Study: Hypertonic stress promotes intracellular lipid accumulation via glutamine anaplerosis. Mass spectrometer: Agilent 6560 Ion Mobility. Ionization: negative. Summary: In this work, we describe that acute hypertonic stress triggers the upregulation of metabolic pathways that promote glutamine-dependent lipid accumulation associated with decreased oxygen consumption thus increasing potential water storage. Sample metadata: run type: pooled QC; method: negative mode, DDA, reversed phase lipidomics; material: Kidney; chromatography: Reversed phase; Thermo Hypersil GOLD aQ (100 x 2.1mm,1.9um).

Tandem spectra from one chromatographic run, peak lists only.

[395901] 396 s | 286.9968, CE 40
Peak m/z,INTENSITY
102.997,1.00
103.041,0.06
104.953,0.06
108.075,0.04
119.110,0.04
139.170,0.04
140.877,0.05
148.877,0.05
148.983,0.06
158.002,0.05
173.009,0.05
182.018,0.58
198.853,0.04
203.127,0.06
205.139,0.06
209.806,0.08
219.829,0.05
233.956,0.05
243.279,0.04
258.237,0.65
269.148,0.07
274.899,0.04

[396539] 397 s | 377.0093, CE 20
Peak m/z,INTENSITY
112.891,0.06
139.040,0.73
180.081,0.10
181.020,0.06
195.024,0.29
200.067,0.08
201.861,0.06
207.907,0.07
232.983,0.47
233.016,0.23
244.992,0.28
245.796,0.08
246.981,1.00
247.102,0.25
254.157,0.08
272.977,0.41
278.735,0.07
279.809,0.05
297.060,0.24
317.040,0.51
319.186,0.05
330.837,0.10

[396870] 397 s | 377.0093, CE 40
Peak m/z,INTENSITY
122.061,0.48
125.017,0.05
130.827,0.04
142.138,0.06
143.110,0.06
178.025,0.05
188.994,1.00
233.090,0.08
248.984,0.05
251.200,0.06
254.062,0.05
261.846,0.06
267.764,0.06
289.168,0.06
292.346,0.04
303.743,0.06
311.089,0.07
313.891,0.04
318.727,0.04
323.174,0.05
328.909,0.06
361.414,0.05

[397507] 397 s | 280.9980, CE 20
Peak m/z,INTENSITY
110.061,0.07
111.005,1.00
116.997,0.71
125.870,0.07
135.074,0.15
143.164,0.09
165.819,0.11
166.985,0.06
168.137,0.16
177.144,0.34
178.001,0.27
184.900,0.06
210.804,0.05
212.215,0.09
217.156,0.07
219.880,0.06
220.246,0.10
221.764,0.07
230.032,0.09
233.935,0.10
240.982,0.95
250.226,0.07

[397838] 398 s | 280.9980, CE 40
Peak m/z,INTENSITY
102.035,0.24
104.097,0.30
106.020,0.34
107.101,0.21
137.828,0.15
158.838,0.19
162.912,0.28
164.996,1.00
165.922,0.12
167.110,0.13
169.040,0.16
182.140,0.13
195.933,0.14
200.012,0.19
221.750,0.12
225.071,0.72
237.983,0.26
239.884,0.13
246.042,0.24
247.010,0.74
248.047,0.21
252.088,0.19

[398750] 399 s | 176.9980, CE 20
Peak m/z,INTENSITY
104.950,0.19
107.069,0.08
107.134,0.11
108.071,0.16
109.988,0.25
120.004,0.09
121.156,0.26
123.015,0.26
133.905,0.08
134.933,0.08
139.149,0.11
145.085,0.66
150.938,0.13
158.834,0.17
159.049,1.00
162.194,0.08
172.004,0.08
172.890,0.67
174.076,0.22
174.218,0.09
174.811,0.11

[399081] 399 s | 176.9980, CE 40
Peak m/z,INTENSITY
108.046,0.21
112.969,0.17
121.053,0.28
121.954,0.17
134.026,1.00
138.171,0.17
142.885,0.39
159.026,0.49
159.079,0.81
170.830,0.28
174.142,0.74

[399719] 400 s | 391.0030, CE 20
Peak m/z,INTENSITY
106.878,0.07
108.009,0.65
148.907,0.07
152.998,0.55
153.022,0.06
163.034,0.99
203.014,0.47
227.036,0.98
262.313,0.11
262.991,1.00
266.984,0.71
267.019,0.21
267.144,0.10
274.018,0.06
286.994,0.82
304.987,0.42
313.953,0.05
327.199,0.07
340.979,0.86
350.173,1.00
356.671,0.09
376.247,0.08

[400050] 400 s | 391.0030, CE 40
Peak m/z,INTENSITY
109.904,0.19
150.008,0.38
159.022,0.66
163.000,0.82
171.180,0.07
198.869,0.28
211.825,0.07
216.987,0.55
223.104,0.08
224.951,0.08
226.992,0.55
229.911,0.16
241.192,0.16
266.259,0.38
269.125,0.22
273.253,0.09
282.985,1.00
283.022,0.09
288.979,0.11
318.075,0.16
348.002,0.14
376.969,0.07

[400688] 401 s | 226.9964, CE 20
Peak m/z,INTENSITY
119.031,0.38
123.007,0.04
123.089,0.06
132.988,0.27
141.034,0.07
145.935,0.05
148.831,0.05
148.984,0.52
154.080,0.05
168.832,0.04
173.131,0.05
174.788,0.05
175.082,0.05
185.789,0.04
185.946,0.05
191.017,0.10
197.166,0.05
206.985,1.00
215.893,0.06
217.059,0.09
217.213,0.04
222.919,0.04

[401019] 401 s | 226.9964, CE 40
Peak m/z,INTENSITY
104.975,0.23
106.003,0.64
107.891,0.36
130.126,0.73
137.053,0.54
139.125,0.32
140.135,0.23
145.889,0.32
151.129,0.47
158.899,0.27
164.991,0.36
166.163,0.50
177.230,0.31
179.075,0.23
180.812,0.27
207.927,0.23
208.805,0.23
209.006,0.41
209.952,1.00
215.966,0.38

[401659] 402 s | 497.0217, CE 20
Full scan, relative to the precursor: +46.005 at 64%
Peak m/z,INTENSITY
111.048,0.58
175.114,0.27
187.013,0.45
206.989,0.49
219.022,0.28
226.005,0.33
229.031,0.77
284.993,0.20
287.168,0.55
294.979,0.21
310.993,0.28
312.992,0.46
325.002,0.39
326.976,0.25
330.980,1.00
332.999,0.55
355.284,0.27
376.977,0.33
381.697,0.19
399.318,0.20
452.376,0.49
465.394,0.26

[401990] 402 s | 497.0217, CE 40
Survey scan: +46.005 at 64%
Peak m/z,INTENSITY
164.999,0.60
171.987,0.68
177.089,0.52
194.986,0.52
205.025,0.55
234.004,0.37
235.001,0.77
240.992,0.50
247.006,0.65
261.982,0.60
264.986,1.00
270.974,0.28
276.984,0.28
282.995,0.49
284.987,0.50
292.983,0.71
295.274,0.54
302.983,0.39
341.003,0.20
353.001,0.38
367.285,0.60
396.974,0.24

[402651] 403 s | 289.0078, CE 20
Peak m/z,INTENSITY
105.089,0.11
108.991,1.00
113.057,0.80
116.030,0.07
122.907,0.07
132.089,0.11
134.026,0.09
139.950,0.07
140.869,0.07
157.919,0.07
163.130,0.08
166.128,0.11
175.210,0.14
192.946,0.07
193.178,0.09
196.079,0.09
199.236,0.07
216.941,0.07
219.107,0.09
225.238,0.09
265.833,0.07
270.977,0.09

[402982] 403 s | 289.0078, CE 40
Peak m/z,INTENSITY
108.101,1.00
116.992,0.35
117.130,0.06
120.057,0.08
125.111,0.07
154.988,0.07
174.172,0.11
176.788,0.06
187.914,0.07
203.821,0.07
206.246,0.09
210.966,0.09
229.842,0.10
241.179,0.10
247.155,0.08
255.961,0.07
256.200,0.10
263.751,0.07
266.769,0.12
269.314,0.08
280.822,0.07
283.046,0.08

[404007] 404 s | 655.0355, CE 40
Peak m/z,INTENSITY
112.988,1.00
154.984,0.59
211.136,0.76
244.007,0.50
256.993,0.69
264.994,0.48
272.995,0.74
324.025,0.72
328.977,0.65
360.990,0.71
374.060,0.52
377.030,0.76
380.956,0.57
410.990,0.59
425.035,0.48
430.992,0.89
435.819,0.47
442.969,0.50
451.984,0.63
464.991,0.55
506.466,0.52
509.978,0.49

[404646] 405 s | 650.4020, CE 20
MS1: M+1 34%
Peak m/z,INTENSITY
112.980,0.26
187.100,0.42
201.116,0.30
243.979,0.16
251.003,0.24
257.002,0.20
283.261,0.16
322.002,0.19
336.992,0.15
366.134,0.17
379.003,0.26
398.043,0.15
405.276,0.41
408.989,0.20
435.308,0.16
464.313,0.26
469.989,0.15
470.983,0.15
486.996,0.42
586.012,0.18
629.902,0.15
650.404,1.00

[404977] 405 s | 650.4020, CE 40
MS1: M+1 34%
Peak m/z,INTENSITY
109.066,0.20
125.097,1.00
187.093,0.13
192.985,0.14
230.968,0.14
270.007,0.19
291.020,0.17
307.994,0.19
309.029,0.15
312.990,0.17
340.981,0.13
351.032,0.13
355.998,0.13
356.996,0.13
372.998,0.14
398.989,0.14
400.974,0.13
406.043,0.13
426.984,0.20
434.014,0.21
524.994,0.17
527.983,0.17

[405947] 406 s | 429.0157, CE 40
Peak m/z,INTENSITY
104.870,0.38
111.004,0.33
176.995,0.90
187.989,0.32
188.009,0.09
194.927,0.06
205.011,0.84
236.970,0.08
239.995,0.81
252.984,0.09
268.083,0.06
274.993,0.07
277.251,1.00
282.187,0.08
325.108,0.08
328.983,0.25
337.211,0.07
366.986,0.08
370.952,0.08
378.848,0.07
379.126,0.08
382.907,0.07

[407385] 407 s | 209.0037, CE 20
Peak m/z,INTENSITY
113.109,0.10
120.831,0.12
134.892,0.26
139.971,0.12
140.152,0.17
141.046,0.15
148.937,0.25
148.979,0.12
153.865,0.18
156.085,0.13
168.796,0.19
178.839,1.00
183.885,0.10
186.824,0.10
187.166,0.30
191.914,0.08
193.841,0.13
197.786,0.08
202.226,0.13
203.167,0.30

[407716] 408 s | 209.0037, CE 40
Peak m/z,INTENSITY
103.848,0.10
111.080,0.13
122.995,0.18
132.102,0.19
132.920,0.11
134.937,0.12
145.998,0.15
148.039,0.19
158.904,0.21
158.938,1.00
162.132,0.14
162.819,0.17
171.904,0.29
196.147,0.41
196.965,0.19
199.845,0.17
201.055,0.43
201.935,0.14
205.104,0.10
206.991,0.11

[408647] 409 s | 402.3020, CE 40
Peak m/z,INTENSITY
119.148,0.09
129.125,0.08
134.158,0.05
143.922,0.05
146.035,0.53
152.996,1.00
168.101,0.07
176.012,0.05
189.911,0.09
190.994,0.14
194.981,0.21
199.875,0.04
216.762,0.04
226.178,0.29
248.047,0.16
255.300,0.05
263.002,0.67
278.996,0.06
287.014,0.07
299.992,0.04
305.357,0.05
328.401,0.05

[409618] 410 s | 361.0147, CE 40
Peak m/z,INTENSITY
110.086,0.04
135.163,0.05
140.997,0.25
141.033,0.70
148.060,0.07
148.996,0.28
150.999,0.87
192.170,0.05
195.874,0.04
231.786,0.06
240.823,0.07
243.946,0.06
252.987,0.22
255.797,0.11
256.983,1.00
257.063,0.04
260.266,0.05
281.341,0.04
289.996,0.04
298.164,0.04
333.677,0.05
343.007,0.04

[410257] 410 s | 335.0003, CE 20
Peak m/z,INTENSITY
111.114,0.06
115.896,0.15
116.995,0.82
117.017,0.06
119.008,0.99
120.030,0.08
146.192,0.08
152.969,0.05
170.994,0.11
178.012,0.35
183.008,0.69
191.010,1.00
204.030,0.47
228.990,0.47
252.055,0.05
254.990,0.63
274.998,0.10
296.923,0.15
301.017,0.07
317.024,0.33
319.105,0.06
320.007,0.06

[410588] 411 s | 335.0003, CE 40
Peak m/z,INTENSITY
132.992,1.00
140.993,0.59
144.131,0.09
147.177,0.06
148.894,0.08
161.964,0.08
174.995,0.06
182.985,0.60
203.162,0.10
223.171,0.09
224.034,0.06
236.003,0.13
250.083,0.10
251.746,0.06
262.176,0.08
263.091,0.08
288.070,0.08
289.357,0.07
302.690,0.06
303.313,0.07
305.023,0.07
312.820,0.12

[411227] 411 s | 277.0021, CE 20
Peak m/z,INTENSITY
101.009,0.04
106.965,0.06
109.136,0.05
122.023,0.04
128.848,0.05
131.921,0.04
139.178,0.04
140.090,0.06
151.002,0.16
155.924,0.07
160.985,0.33
178.099,0.07
180.216,0.05
190.977,0.38
190.993,0.59
208.991,0.22
214.872,0.04
216.988,1.00
233.972,0.04
255.967,0.05
261.970,0.04
269.046,0.07

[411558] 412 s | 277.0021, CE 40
Peak m/z,INTENSITY
121.009,1.00
144.147,0.08
146.937,0.09
147.981,0.05
149.174,0.06
169.836,0.05
200.037,0.05
220.871,0.37
220.918,0.10
222.175,0.07
224.763,0.13
226.843,0.05
232.268,0.08
239.247,0.05
239.864,0.05
241.910,0.07
244.876,0.08
247.286,0.05
247.916,0.13
260.840,0.05
265.830,0.08
274.228,0.08

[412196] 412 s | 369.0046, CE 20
Peak m/z,INTENSITY
119.027,0.09
139.074,0.69
148.933,0.12
154.184,0.16
180.160,0.13
181.027,0.77
195.971,0.50
205.008,0.89
209.002,0.57
220.019,0.09
225.011,0.22
225.875,0.24
228.737,0.10
244.984,0.75
268.980,0.47
307.256,0.09
308.977,0.55
325.031,1.00
325.269,0.47
330.387,0.25
351.212,0.94
351.286,0.93

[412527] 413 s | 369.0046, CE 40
Peak m/z,INTENSITY
116.995,0.06
117.043,0.05
149.020,1.00
153.003,0.09
160.106,0.08
172.987,0.47
178.097,0.10
185.000,0.53
191.924,0.06
194.907,0.06
209.836,0.11
213.905,0.05
215.934,0.06
224.998,0.75
239.851,0.05
243.078,0.06
268.983,0.57
274.778,0.08
334.795,0.05
351.293,0.57
351.331,0.08
352.081,0.15

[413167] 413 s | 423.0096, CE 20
Peak m/z,INTENSITY
115.892,0.10
116.987,0.47
142.188,0.04
144.018,0.04
163.002,0.28
192.991,0.59
211.021,0.52
218.121,0.10
220.983,0.38
258.806,0.04
267.212,0.05
274.995,0.57
285.014,0.27
295.206,0.05
298.970,0.30
298.993,1.00
315.977,0.06
317.889,0.10
349.262,0.23
354.119,0.07
355.035,0.11
360.135,0.27

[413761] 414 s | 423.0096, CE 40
Peak m/z,INTENSITY
115.137,0.11
119.009,0.80
128.996,0.70
149.097,0.81
153.163,0.07
170.986,1.00
212.993,0.22
217.946,0.37
226.994,0.24
233.829,0.28
235.015,0.38
246.042,0.75
246.997,0.15
264.299,0.08
279.996,0.14
280.937,0.10
330.016,0.08
342.982,0.49
361.346,0.07
381.335,0.24
383.286,0.12
420.995,0.13

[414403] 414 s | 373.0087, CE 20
Peak m/z,INTENSITY
103.036,0.65
107.975,0.05
119.023,0.06
126.155,0.06
140.032,0.05
160.998,0.78
161.024,0.05
184.101,0.06
206.126,0.73
209.082,0.17
228.985,1.00
272.995,0.08
292.989,0.51
303.986,0.05
306.985,0.18
309.014,0.61
311.023,0.49
352.976,0.63
353.011,0.72
353.981,0.28
355.000,0.32
367.865,0.07

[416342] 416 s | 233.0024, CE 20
Peak m/z,INTENSITY
109.024,0.05
116.975,1.00
117.971,0.04
122.996,0.07
127.129,0.04
141.021,0.05
141.824,0.04
144.992,0.08
155.127,0.04
156.059,0.04
171.107,0.06
173.114,0.05
174.122,0.04
174.824,0.04
179.092,0.04
185.005,0.32
197.205,0.04
205.842,0.04
208.800,0.05
210.808,0.07
220.030,0.06
221.212,0.04

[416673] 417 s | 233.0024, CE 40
Peak m/z,INTENSITY
102.042,0.37
102.848,0.18
107.887,0.27
113.939,0.30
116.997,1.00
133.081,0.55
138.951,0.43
140.934,0.26
144.043,0.21
150.076,0.18
166.014,0.39
167.947,0.24
177.177,0.34
200.229,0.21
203.172,0.21
212.048,0.21
216.266,0.49
218.100,0.21
220.014,0.18
224.170,0.24
229.742,0.30
231.199,0.70

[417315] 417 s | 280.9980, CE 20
Peak m/z,INTENSITY
107.136,0.08
113.995,0.08
119.863,0.13
125.062,1.00
127.879,0.26
131.837,0.28
144.122,0.10
144.989,0.61
156.129,0.33
159.909,0.10
162.899,0.09
165.125,0.16
183.870,0.14
191.193,0.08
204.109,0.13
238.987,0.14
240.972,0.17
245.153,0.09
254.151,0.10
257.202,0.09
260.993,0.81
276.118,0.09

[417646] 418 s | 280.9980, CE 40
Peak m/z,INTENSITY
124.901,0.04
127.851,0.03
130.869,0.08
133.981,0.03
140.994,1.00
143.914,0.03
148.174,0.03
161.885,0.04
162.810,0.03
169.859,0.06
178.108,0.03
195.131,0.03
208.891,0.04
213.224,0.03
233.839,0.03
234.105,0.04
236.174,0.04
242.239,0.03
250.996,0.03
253.011,0.07
258.102,0.04
273.754,0.04

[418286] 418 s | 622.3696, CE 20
Peak m/z,INTENSITY
112.984,1.00
136.038,0.35
157.085,0.32
197.001,0.30
270.999,0.25
299.115,0.26
300.028,0.33
306.982,0.25
336.300,0.26
361.010,0.30
368.966,0.52
389.004,0.25
399.011,0.37
409.166,0.25
411.350,0.30
416.970,0.26
432.016,0.27
439.039,0.30
445.055,0.33
481.042,0.28
494.355,0.32
583.027,0.27

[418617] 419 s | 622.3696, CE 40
Peak m/z,INTENSITY
118.993,0.50
128.995,0.47
175.000,0.39
215.015,0.34
256.012,0.32
289.080,0.38
300.985,0.34
304.974,0.43
312.985,1.00
342.982,0.33
346.777,0.34
359.010,0.47
366.973,0.37
370.989,0.41
374.992,0.50
380.996,0.42
399.995,0.39
429.975,0.34
437.977,0.33
476.987,0.37
492.215,0.47
564.466,0.51

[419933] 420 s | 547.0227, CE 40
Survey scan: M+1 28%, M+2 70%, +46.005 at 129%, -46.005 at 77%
Peak m/z,INTENSITY
125.061,0.55
128.995,0.82
154.994,0.69
160.976,0.42
204.022,0.48
237.013,0.39
244.013,0.43
247.001,0.63
264.153,0.44
264.987,0.70
277.037,0.83
294.973,0.53
311.095,0.40
314.988,0.68
319.000,0.41
323.007,0.39
339.008,0.48
365.972,0.36
380.973,0.43
401.003,0.67
422.431,0.46
425.001,1.00

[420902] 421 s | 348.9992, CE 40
Peak m/z,INTENSITY
108.039,0.12
123.904,0.21
128.143,0.15
129.093,0.15
132.081,0.10
142.138,0.14
150.038,0.09
154.063,0.09
154.997,1.00
162.137,0.09
170.934,0.14
173.801,0.20
194.839,0.37
211.122,0.19
235.005,0.16
240.866,0.11
240.990,0.66
243.843,0.14
257.014,0.14
293.858,0.11
328.830,0.14
343.696,0.12

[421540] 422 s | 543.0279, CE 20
Peak m/z,INTENSITY
111.078,0.78
157.088,0.82
230.991,0.79
268.997,0.79
293.007,0.38
317.003,0.42
322.987,0.61
339.010,1.00
349.007,0.62
355.010,0.60
366.978,0.45
374.020,0.62
374.967,0.60
379.011,0.36
390.975,0.71
396.966,0.48
397.008,0.71
415.065,0.37
419.031,0.74
463.020,0.71
505.254,0.36
543.031,0.64

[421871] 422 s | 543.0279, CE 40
Peak m/z,INTENSITY
109.064,0.52
126.099,0.73
140.993,0.15
214.991,0.25
237.984,0.28
239.007,0.43
267.007,0.62
270.013,0.19
280.986,0.19
284.997,0.25
290.987,0.45
291.004,0.45
300.006,0.62
302.983,0.47
305.000,0.81
318.995,0.24
330.976,0.46
338.987,0.49
376.993,0.70
458.985,1.00
469.528,0.14
500.504,0.16

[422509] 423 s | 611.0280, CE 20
Peak m/z,INTENSITY
152.978,0.56
165.023,0.49
196.105,0.47
255.162,0.51
293.139,0.99
305.244,0.63
306.246,0.81
328.981,0.75
358.987,0.69
375.028,0.45
382.063,0.66
395.283,0.47
403.017,0.66
407.183,0.71
420.977,0.69
426.975,0.57
427.024,1.00
446.988,0.90
466.986,0.61
473.281,0.76
478.436,0.48
567.031,0.84

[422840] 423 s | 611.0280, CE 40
Peak m/z,INTENSITY
164.992,0.81
198.993,0.44
218.984,0.46
227.132,0.49
231.006,0.40
254.013,0.48
255.004,0.72
256.981,0.79
268.967,0.35
305.246,0.55
306.999,0.83
316.987,0.67
333.273,0.96
336.994,0.75
338.983,0.33
354.986,1.00
356.992,0.68
358.985,0.30
377.044,0.53
386.986,0.43
426.997,0.62
571.001,0.43

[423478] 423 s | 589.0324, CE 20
Peak m/z,INTENSITY
112.984,0.98
153.075,0.75
169.008,0.89
170.045,0.55
211.167,0.88
272.994,0.44
276.985,0.44
295.002,0.39
300.982,1.00
317.196,0.55
331.016,0.63
335.033,0.83
344.999,0.69
365.050,0.39
375.028,0.56
402.976,0.59
423.017,0.43
439.006,0.99
452.985,0.39
489.000,0.64
526.414,0.46
527.465,0.64

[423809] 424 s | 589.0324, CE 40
Peak m/z,INTENSITY
112.981,0.56
178.996,0.38
183.006,1.00
189.089,0.73
240.988,0.76
242.981,0.78
279.987,0.75
280.012,0.69
280.986,0.76
288.986,0.82
289.992,0.65
304.999,0.47
317.009,0.61
337.996,0.45
345.013,0.94
352.980,0.77
374.988,0.67
378.707,0.92
379.058,0.43
399.999,0.46
414.974,0.40
422.967,0.84

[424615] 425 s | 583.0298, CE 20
Peak m/z,INTENSITY
112.981,0.92
168.038,0.50
193.006,0.82
214.034,0.45
217.014,0.81
232.981,0.58
327.041,0.68
349.004,0.51
352.987,0.44
354.993,0.45
358.996,1.00
378.998,0.63
398.984,0.76
419.001,0.78
420.975,0.44
437.021,0.55
455.376,0.49
467.325,0.69
476.981,0.41
482.986,0.91
483.998,0.44
522.378,0.81

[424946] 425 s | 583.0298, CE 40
Peak m/z,INTENSITY
108.045,0.56
152.994,0.75
189.946,0.54
272.997,0.52
285.068,0.53
297.280,1.00
298.285,0.65
301.001,0.44
304.981,0.40
308.991,0.48
320.997,0.49
327.250,0.64
338.984,0.51
346.967,0.40
346.988,0.51
357.998,0.45
358.991,0.52
370.992,0.39
376.975,0.48
414.975,0.54
432.998,0.77
462.999,0.40

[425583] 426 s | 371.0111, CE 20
Peak m/z,INTENSITY
112.950,0.08
117.013,0.73
125.146,0.10
134.985,0.09
170.985,0.51
171.003,0.09
178.996,0.45
202.124,0.96
211.169,0.15
215.000,0.60
227.006,0.24
247.019,0.43
270.999,0.24
282.977,0.55
290.983,0.75
299.119,0.56
305.000,0.89
305.048,0.09
327.400,0.10
330.361,0.37
350.290,0.12
352.999,1.00

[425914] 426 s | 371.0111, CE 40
Peak m/z,INTENSITY
118.928,0.08
131.013,0.80
143.839,0.08
147.131,0.08
153.091,0.54
182.033,1.00
182.069,0.08
213.188,0.07
216.985,0.88
219.990,0.63
221.993,0.37
223.758,0.08
229.084,0.24
231.985,0.78
234.968,0.92
247.850,0.09
254.085,0.08
258.191,0.07
271.074,0.17
299.715,0.08
302.981,0.44
349.431,0.07

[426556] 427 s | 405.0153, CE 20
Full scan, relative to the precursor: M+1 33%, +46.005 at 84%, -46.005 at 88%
Peak m/z,INTENSITY
113.988,0.57
175.797,0.28
195.087,0.13
202.197,0.07
210.073,0.13
216.951,0.08
221.818,0.08
231.006,0.10
241.163,0.07
248.266,0.19
249.171,0.10
252.989,0.21
257.759,0.35
260.995,0.09
261.138,0.08
286.049,0.10
322.774,0.07
324.992,0.47
325.039,0.26
325.216,0.22
344.974,0.38
384.990,1.00

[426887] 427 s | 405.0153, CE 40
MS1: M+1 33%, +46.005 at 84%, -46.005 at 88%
Peak m/z,INTENSITY
111.863,0.08
114.095,0.10
130.988,1.00
132.991,0.56
134.994,0.14
154.994,0.72
155.009,0.35
163.868,0.16
182.018,0.61
190.987,0.20
192.989,0.77
229.000,0.44
237.013,0.85
241.190,0.16
260.184,0.10
266.986,0.28
296.156,0.36
310.121,0.07
324.713,0.29
324.882,0.17
342.743,0.08
366.180,0.08

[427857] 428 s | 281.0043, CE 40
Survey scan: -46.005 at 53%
Peak m/z,INTENSITY
106.995,1.00
111.852,0.06
118.932,0.06
128.995,0.53
130.897,0.13
130.992,0.54
132.041,0.04
137.143,0.06
138.940,0.04
141.997,0.03
161.054,0.03
173.077,0.07
178.805,0.05
190.985,0.15
193.947,0.04
205.962,0.57
226.832,0.03
236.216,0.05
255.761,0.03
265.045,0.04
272.243,0.05
279.112,0.04

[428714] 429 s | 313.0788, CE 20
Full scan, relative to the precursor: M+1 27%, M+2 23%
Peak m/z,INTENSITY
104.989,1.00
116.992,0.88
123.064,0.56
147.864,0.09
161.964,0.06
162.006,0.63
162.199,0.05
165.842,0.14
167.929,0.07
177.992,0.05
188.994,0.26
192.990,0.50
216.990,0.33
219.173,0.31
234.765,0.10
242.987,0.39
252.990,0.10
268.020,0.05
283.831,0.05
292.986,0.34
297.684,0.06
300.883,0.06

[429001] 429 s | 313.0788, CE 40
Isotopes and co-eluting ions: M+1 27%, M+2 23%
Peak m/z,INTENSITY
114.997,0.48
123.080,0.47
137.002,0.42
140.972,0.06
141.092,0.08
145.948,0.05
150.174,0.07
166.881,0.07
173.925,0.11
178.995,1.00
179.880,0.07
195.801,0.06
197.000,0.49
209.952,0.05
212.996,0.97
224.868,0.08
228.032,0.06
230.797,0.07
238.148,0.07
252.989,0.40
253.038,0.06
300.721,0.09

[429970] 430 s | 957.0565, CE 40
Peak m/z,INTENSITY
186.977,0.82
199.001,0.77
212.996,0.87
297.117,0.64
340.295,0.46
392.205,0.74
416.971,0.38
446.406,0.55
470.985,1.00
489.267,0.42
500.986,0.49
515.025,0.47
548.982,0.51
551.424,0.37
591.004,0.55
609.500,0.74
611.004,0.46
626.992,0.61
641.986,0.69
677.462,0.68
745.033,0.53
768.985,0.49

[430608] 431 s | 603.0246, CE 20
Peak m/z,INTENSITY
112.983,0.47
227.090,0.46
232.996,0.74
243.005,0.42
281.015,0.41
283.162,0.48
296.017,0.45
302.209,0.66
337.011,0.73
340.996,0.41
352.986,0.65
397.002,0.60
411.008,0.52
415.076,1.00
438.996,0.49
439.039,0.59
440.027,0.51
440.997,0.43
449.042,0.56
472.003,0.76
500.987,0.62
515.441,0.74

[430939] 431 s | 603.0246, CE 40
Peak m/z,INTENSITY
118.993,0.90
119.005,0.34
126.996,0.47
144.991,0.43
152.998,0.47
169.095,0.80
245.079,0.41
273.029,0.51
276.985,0.54
279.003,0.80
300.991,0.86
311.033,1.00
334.983,0.32
338.982,0.65
347.009,0.39
356.987,0.57
358.997,0.56
371.981,0.54
398.980,0.35
438.978,0.39
460.027,0.85
476.994,0.53

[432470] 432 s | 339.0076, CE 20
Peak m/z,INTENSITY
164.020,0.38
170.004,0.28
180.837,0.05
183.009,0.25
183.139,0.04
194.988,0.05
212.818,0.06
232.984,0.37
247.226,0.05
248.970,0.20
255.234,0.36
260.240,0.04
271.000,0.10
276.973,0.14
278.988,1.00
279.188,0.04
287.191,0.04
290.690,0.05
293.196,0.05
295.219,0.07
297.145,0.03
332.243,0.04

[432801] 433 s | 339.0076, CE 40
Peak m/z,INTENSITY
109.136,0.07
146.116,0.05
170.871,0.05
175.893,0.04
181.062,1.00
199.187,0.04
199.944,0.07
210.204,0.08
212.904,0.04
231.194,0.04
260.223,0.05
260.240,0.16
270.856,0.07
273.230,0.10
283.286,0.20
283.872,0.04
285.203,0.05
294.347,0.05
316.094,0.05
326.074,0.06
332.687,0.04
335.865,0.04

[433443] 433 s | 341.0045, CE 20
Peak m/z,INTENSITY
112.983,0.62
123.943,0.10
137.062,0.81
151.892,0.07
152.016,1.00
160.988,0.49
183.098,0.08
185.081,0.68
199.006,0.71
210.123,0.08
213.011,0.34
229.105,0.19
232.980,0.99
234.977,0.25
236.746,0.10
244.986,0.42
255.184,0.76
279.229,0.72
279.270,0.50
286.832,0.12
290.222,0.10
330.902,0.10

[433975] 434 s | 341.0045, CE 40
Peak m/z,INTENSITY
110.017,0.07
116.992,1.00
119.050,0.84
121.049,0.13
136.046,0.09
140.995,0.45
144.127,0.07
151.079,0.09
168.060,0.08
184.781,0.08
190.136,0.09
199.006,0.91
209.082,0.23
210.199,0.08
213.029,0.65
240.981,0.10
248.106,0.07
252.985,0.44
256.067,0.09
292.298,0.07
311.703,0.27
327.331,0.07

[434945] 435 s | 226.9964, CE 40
Peak m/z,INTENSITY
106.103,0.11
129.892,0.17
129.979,0.11
135.108,0.10
147.000,1.00
147.059,0.08
161.169,0.11
162.833,0.14
173.929,0.10
175.053,0.10
175.986,0.06
178.020,0.15
185.041,0.13
188.811,0.10
192.098,0.12
195.174,0.15
200.894,0.09
204.045,0.10
204.950,0.11
211.780,0.06
217.905,0.13
218.989,0.08
